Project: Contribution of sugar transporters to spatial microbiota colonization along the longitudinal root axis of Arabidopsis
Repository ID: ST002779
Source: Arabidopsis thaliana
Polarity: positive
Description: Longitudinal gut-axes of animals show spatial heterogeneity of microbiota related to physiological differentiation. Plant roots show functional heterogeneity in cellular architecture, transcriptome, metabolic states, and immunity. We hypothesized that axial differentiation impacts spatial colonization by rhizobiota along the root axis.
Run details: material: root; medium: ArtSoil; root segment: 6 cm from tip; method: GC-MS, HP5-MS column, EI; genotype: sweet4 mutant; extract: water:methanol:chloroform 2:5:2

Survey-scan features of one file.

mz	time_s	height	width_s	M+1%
163.0	309	3.3e4	1	18
176.1	309	3.6e4	2	18
146.1	309	3.0e4	2	-
171.1	310	5.3e5	1	18
186.1	310	3.4e4	1	17
155.0	310	1.7e4	1	-
64.0	310	1.6e4	1	-
151.0	310	1.9e5	1	15
258.0	310	4.5e4	1	18
204.1	310	3.9e4	1	20
66.0	310	2.7e4	2	-
192.1	310	1.5e4	1	22
117.0	317	1.4e4	2	-
191.0	317	1.5e4	2	-
85.1	318	1.7e4	2	-
184.0	321	2.4e5	1	11
214.0	321	1.1e5	1	12
229.0	321	4.5e4	1	12
103.0	321	3.8e4	1	-
143.0	321	2.9e4	1	9
140.0	321	2.1e4	1	8
120.0	321	1.6e4	1	-
73.1	323	5.0e5	2	10
200.1	323	4.6e5	1	12
108.0	323	6.0e4	1	11
89.0	323	5.5e4	1	-
199.0	323	4.3e4	2	-
88.1	323	3.9e4	1	-
80.0	323	3.3e4	1	-
81.0	323	2.4e4	1	5
157.0	323	2.0e4	1	6
119.0	323	1.8e4	1	-
104.0	323	1.7e4	1	-
177.1	323	1.5e4	1	14
123.0	323	1.4e4	1	-
191.1	324	5.2e4	1	18
103.0	324	3.6e4	1	-
66.0	324	2.3e4	2	-
133.0	324	1.5e4	3	-
281.0	325	8.9e4	1	29
221.1	325	6.8e4	1	24
263.1	325	1.9e4	1	24
126.0	328	1.7e4	2	-
132.1	329	3.6e4	1	-
71.1	331	5.3e4	1	-
85.1	331	4.0e4	1	-
84.1	331	1.6e4	1	-
142.1	331	1.5e4	1	-
70.1	332	2.0e4	1	-
117.1	333	1.4e4	1	-
113.0	335	4.4e4	1	12
281.0	339	1.8e4	1	29
85.1	341	2.7e4	1	-
75.0	341	6.8e4	2	-
89.0	341	4.9e4	1	9
104.0	341	4.9e4	1	13
119.1	341	3.6e4	1	11
74.1	341	3.6e4	2	-
85.1	344	1.7e4	4	-
71.1	346	6.3e4	1	-
70.1	346	2.6e4	2	-
113.1	346	1.8e4	1	12
102.1	349	3.3e4	3	-
175.1	352	1.4e4	1	13
131.1	353	5.8e4	2	16
166.0	357	2.4e4	1	-
152.0	357	1.6e5	1	13
167.0	357	2.0e4	1	19
207.0	359	1.5e5	1	21
295.1	359	4.7e4	1	28
71.1	369	8.5e4	2	-
85.1	369	6.8e4	2	9
84.1	369	2.2e4	2	-
70.1	369	2.3e4	3	-
113.1	369	1.8e4	2	11
207.0	370	3.4e5	1	22
295.1	370	9.8e4	1	31
191.0	370	1.9e4	1	21
199.0	371	7.0e4	1	12
110.0	371	2.3e4	2	-
71.1	373	3.1e4	2	-
85.1	373	2.3e4	2	-
147.0	373	5.2e5	2	16
117.1	373	3.4e5	1	11
73.1	373	3.0e5	2	9
191.1	373	9.8e4	1	23
190.1	373	8.9e4	1	-
219.1	373	3.7e4	1	19
66.0	373	3.2e4	2	-
133.0	373	3.0e4	1	-
88.1	373	2.0e4	2	-
173.1	379	2.1e4	1	16
72.1	390	4.1e4	2	-
83.1	398	1.8e4	1	-
201.1	398	5.3e4	1	16
71.1	398	4.5e4	1	-
70.1	398	1.5e4	2	-
113.1	398	1.4e4	1	12
85.1	398	2.8e4	1	-
105.0	400	3.5e4	2	12
